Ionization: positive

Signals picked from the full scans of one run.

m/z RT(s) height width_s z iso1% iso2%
562.353 251 1.5e4 2 - - -
569.634 251 1.5e4 2 - - -
575.076 251 1.4e4 2 - - -
567.934 251 1.3e4 2 - - -
568.496 251 1.3e4 1 - - -
788.883 251 1.2e4 2 - - -
569.781 251 1.1e4 2 - - -
570.055 251 1.1e4 2 - - -
572.638 251 1.1e4 2 - - -
781.070 251 1.1e4 2 - - -
981.594 251 1.1e4 1 - - -
569.205 251 1.1e4 2 - - -
561.790 251 1.0e4 2 - - -
788.089 251 1.0e4 2 - - -
656.739 251 9.9e3 2 - - -
568.084 251 9.5e3 2 - - -
571.933 251 9.4e3 2 - - -
657.568 251 9.2e3 1 - - -
664.240 251 9.1e3 2 - - -
980.603 251 9.0e3 1 - - -
572.783 251 8.3e3 2 - - -
660.912 251 8.0e3 2 - - -
789.873 251 7.9e3 2 - - -
567.479 251 6.7e3 1 - - -
579.333 251 5.8e3 1 - - -
575.785 251 1.8e4 2 - - -
668.739 251 1.7e4 2 - - -
667.091 251 1.7e4 2 - - -
668.089 251 1.5e4 2 - - -
575.216 251 1.2e4 2 - - -
581.505 251 1.2e4 2 - - -
674.257 251 1.1e4 2 2 54 -
580.656 251 1.1e4 2 - - -
576.349 251 1.1e4 1 - - -
796.897 251 1.1e4 1 - - -
797.688 251 1.0e4 2 - - -
578.785 251 1.0e4 2 - - -
668.245 251 9.3e3 2 3 162 -
796.698 251 9.1e3 1 - - -
566.202 251 8.5e3 2 - - -
579.631 251 8.1e3 2 - - -
576.206 251 8.0e3 2 - - -
798.092 251 7.5e3 2 - - -
582.493 251 7.4e3 2 - - -
991.363 251 7.2e3 2 - - -
571.786 251 7.0e3 2 - - -
798.678 251 7.0e3 1 - - -
798.874 251 6.6e3 1 - - -
580.941 251 6.6e3 2 - - -
679.408 251 5.8e3 2 - - -
664.092 251 5.8e3 2 - - -
799.083 251 4.7e3 1 - - -
675.084 252 1.7e4 2 - - -
675.253 252 1.7e4 2 2 56 -
582.068 252 1.5e4 2 - - -
581.218 252 1.5e4 2 - - -
587.798 252 1.4e4 2 - - -
682.424 252 1.3e4 2 3 73 -
581.790 252 1.3e4 2 - - -
675.909 252 1.2e4 2 3 82 -
575.923 252 1.2e4 2 - - -
581.089 252 1.1e4 2 - - -
806.690 252 1.1e4 2 - - -
674.427 252 9.9e3 2 - - -
666.916 252 9.1e3 2 3 117 -
681.759 252 9.1e3 2 2 92 -
675.414 252 9.1e3 2 3 103 -
588.790 252 8.8e3 2 - - -
806.495 252 8.5e3 1 - - -
582.355 252 8.1e3 2 - - -
675.596 252 7.8e3 1 - - -
587.095 252 7.7e3 2 - - -
805.502 252 7.1e3 2 - - -
992.852 252 6.9e3 2 - - -
588.643 252 6.6e3 2 - - -
669.734 252 6.6e3 2 - - -
797.097 252 6.4e3 2 - - -
591.491 252 6.1e3 2 - - -
584.940 252 5.2e3 2 - - -
583.637 252 4.8e3 1 - - -
399.769 252 4.7e3 24 - - -
587.649 252 1.6e4 2 - - -
587.511 252 1.4e4 2 - - -
593.801 252 1.4e4 2 - - -
581.927 252 1.4e4 2 - - -
588.364 252 1.3e4 2 - - -
588.216 252 1.2e4 2 - - -
594.650 252 1.2e4 2 - - -
682.589 252 1.2e4 2 - - -
581.358 252 1.2e4 2 - - -
689.925 252 1.1e4 2 - - -
683.252 252 1.1e4 2 - - -
689.759 252 1.0e4 2 2 50 -
681.598 252 9.5e3 2 2 55 -
690.755 252 9.0e3 2 - - -
586.944 252 9.0e3 2 - - -
683.414 252 8.7e3 2 - - -
815.294 252 7.7e3 2 - - -
814.508 252 7.2e3 1 - - -
815.502 252 7.1e3 2 - - -
587.943 252 7.0e3 2 - - -
690.585 252 6.8e3 2 - - -
589.068 252 6.7e3 2 - - -
587.367 252 6.6e3 2 - - -
689.600 252 6.3e3 2 - - -
593.097 252 5.7e3 2 - - -
593.247 252 5.5e3 2 - - -
595.360 252 5.4e3 2 - - -
823.317 252 5.2e3 2 - - -
684.246 252 4.9e3 1 - - -
213.146 252 4.7e3 2 - - -
596.950 252 4.1e3 2 - - -
593.948 252 1.3e4 2 1 43 -
600.803 252 1.1e4 1 - - -
594.795 252 1.0e4 2 - - -
600.942 252 8.9e3 2 - - -
600.097 252 8.6e3 2 - - -
697.264 252 8.6e3 2 2 61 -
600.231 252 8.1e3 2 - - -
600.659 252 7.5e3 2 - - -
601.081 252 6.8e3 1 - - -
696.438 252 5.9e3 2 - - -
688.763 252 5.6e3 2 - - -
696.611 252 5.5e3 2 - - -
599.521 252 5.5e3 2 - - -
600.374 252 5.3e3 2 - - -
824.107 252 5.3e3 2 - - -
697.434 252 5.3e3 2 3 100 -
606.956 252 5.2e3 2 - - -
688.931 252 5.2e3 1 - - -
833.105 252 4.7e3 1 - - -
592.949 252 4.6e3 1 - - -
605.954 252 4.6e3 2 - - -
825.089 252 3.3e3 1 - - -
606.524 253 8.1e3 2 - - -
599.950 253 7.5e3 2 - - -
606.663 253 7.4e3 2 - - -
607.229 253 6.6e3 2 - - -
607.085 253 6.6e3 2 - - -
613.376 253 6.5e3 2 - - -
697.928 253 6.2e3 2 - - -
601.502 253 6.2e3 1 - - -
705.268 253 5.8e3 2 - - -
704.436 253 5.7e3 2 - - -
606.807 253 5.6e3 2 - - -
595.215 253 4.9e3 2 - - -
607.795 253 4.7e3 2 - - -
599.666 253 4.6e3 1 - - -
605.665 253 4.2e3 2 - - -
607.655 253 3.8e3 2 - - -
711.118 253 3.2e3 2 - - -
712.602 253 3.2e3 2 - - -
471.183 253 1.2e4 2 - - -
612.961 253 7.5e3 2 - - -
618.963 253 5.7e3 2 - - -
612.111 253 5.4e3 2 - - -
613.660 253 5.3e3 2 - - -
611.959 253 5.2e3 2 - - -
612.524 253 5.0e3 2 - - -
619.951 253 5.0e3 2 - - -
711.936 253 4.9e3 2 2 56 -
618.813 253 3.8e3 3 - - -
704.269 253 3.6e3 2 3 165 -
613.231 253 3.2e3 2 - - -
344.875 253 2.7e3 18 - - -
718.284 253 2.5e3 2 - - -
612.809 253 8.7e3 2 1 43 -
201.045 253 6.2e3 2 - - -
357.137 253 5.3e3 3 - - -
625.384 253 4.5e3 2 - - -
619.099 253 4.3e3 2 - - -
726.447 253 2.9e3 2 - - -
261.110 254 8.9e3 2 - - -
619.666 254 5.3e3 2 - - -
619.818 254 4.8e3 2 - - -
147.035 254 4.6e3 4 - - -
619.240 254 3.1e3 2 - - -
630.974 254 2.3e3 2 - - -
90.525 254 4.0e3 4 - - -
373.220 254 3.0e3 4 - - -
89.507 254 2.5e3 56 - - -
245.917 254 2.4e3 2 - - -
307.180 255 3.7e3 2 - - -
264.174 255 7.1e3 2 - - -
746.572 255 2.3e3 2 - - -
204.888 255 2.5e3 21 - - -
810.601 255 2.5e3 6 - - -
273.951 256 3.7e3 3 - - -
356.072 256 3.5e3 2 - - -
314.134 256 3.0e3 2 - - -
245.914 256 2.6e3 4 - - -
247.244 256 1.5e4 2 - - -
165.046 256 7.4e3 55 - - -
141.958 256 6.1e3 32 - - -
292.073 256 3.5e3 2 - - -
187.125 257 1.6e4 2 1 13 -
481.143 257 1.1e4 2 1 19 -
479.142 257 1.0e4 2 - - -
290.073 257 7.6e3 3 - - -
236.073 257 2.6e3 3 - - -
